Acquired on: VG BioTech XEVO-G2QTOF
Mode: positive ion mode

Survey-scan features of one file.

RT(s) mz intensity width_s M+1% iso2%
46 242.952 3.2e2 2 - -
46 185.963 8.0e2 2 - -
46 606.866 4.5e2 3 46 42
46 186.957 4.4e2 3 - -
46 867.850 4.0e2 2 - -
46 83.038 3.9e2 1 - -
46 811.865 3.8e2 1 - -
46 127.025 3.3e2 2 - -
46 854.849 3.2e2 3 - -
46 954.828 3.1e2 1 - -
46 157.014 5.2e2 2 - -
46 469.918 4.7e2 2 - -
46 414.925 3.8e2 2 - -
46 983.820 3.7e2 2 - -
46 724.869 3.5e2 2 - -
46 645.873 3.1e2 1 - -
46 753.854 3.0e2 1 - -
46 912.844 3.0e2 1 - -
47 841.847 4.9e2 2 - -
47 812.854 4.8e2 2 - -
47 869.343 4.0e2 1 - -
47 911.828 3.9e2 0 - -
47 95.044 3.8e2 2 - -
47 297.945 6.4e2 3 - -
47 298.939 6.2e2 4 - -
47 337.967 5.4e2 1 - -
47 586.896 5.3e2 1 - -
47 756.864 4.5e2 1 - -
47 123.040 4.4e2 3 - -
47 698.886 3.6e2 1 - -
47 866.848 3.3e2 1 - -
47 969.813 2.9e2 2 - -
47 316.952 6.3e2 2 - -
47 500.902 5.4e2 1 - -
47 855.836 3.6e2 1 81 -
47 424.956 3.5e2 2 - -
47 725.857 3.3e2 1 - -
47 107.000 6.4e2 4 - -
47 869.858 5.4e2 1 - -
47 414.920 5.3e2 2 - -
47 454.902 5.1e2 3 35 -
47 231.925 4.3e2 2 - -
47 272.943 3.7e2 1 - -
47 536.892 3.4e2 1 - -
47 198.940 3.3e2 2 - -
47 538.881 4.3e2 1 - -
47 586.885 3.7e2 1 - -
47 897.836 4.5e2 2 - -
47 613.894 4.2e2 1 - -
47 140.961 3.7e2 1 - -
47 272.950 3.2e2 1 - -
47 536.887 3.6e2 1 - -
47 297.938 3.5e2 1 - -
47 149.951 3.2e2 1 - -
47 309.973 3.3e2 1 - -
48 266.922 4.7e2 1 - -
48 146.164 6.2e2 1 - -
48 464.863 3.9e2 0 - -
48 406.851 6.4e2 1 - -
48 606.791 3.1e2 1 - -
48 436.865 5.6e2 0 - -
48 770.692 3.8e2 1 - -
48 686.729 6.1e2 1 41 66
48 604.760 5.6e2 1 - -
48 521.816 4.8e2 1 - -
48 152.040 4.5e2 1 - -
48 492.784 4.4e2 1 - -
48 856.658 3.4e2 1 - -
48 1024.593 3.0e2 1 - -
49 323.871 7.2e2 1 - -
49 854.650 3.2e2 1 - -
49 574.736 3.1e2 2 - -
49 740.664 7.3e2 1 - -
49 658.722 6.0e2 1 - -
49 826.640 5.8e2 1 - -
49 994.544 5.1e2 1 - -
49 908.578 4.3e2 1 75 58
49 996.553 3.6e2 1 - -
49 992.543 3.6e2 1 - -
49 993.560 3.1e2 1 - -
49 1078.521 4.5e2 1 - -
49 1160.477 3.1e2 1 - -
49 1162.501 3.0e2 1 - -
49 1105.504 2.9e2 1 - -
49 574.746 6.0e2 1 18 -
49 826.623 5.4e2 1 - -
49 910.604 4.4e2 1 - -
49 908.593 4.1e2 1 65 -
49 1330.400 3.6e2 1 - -
49 912.587 3.4e2 1 - -
49 1076.523 3.4e2 1 - -
49 1020.514 3.1e2 1 66 -
49 1414.340 2.9e2 1 - -
49 824.628 6.1e2 1 - -
49 1162.472 3.9e2 1 - -
49 123.927 3.0e2 2 - -
49 824.641 5.9e2 1 - -
49 1132.443 5.2e2 1 - -
49 1020.534 4.1e2 1 65 -
49 1246.452 3.7e2 0 - -
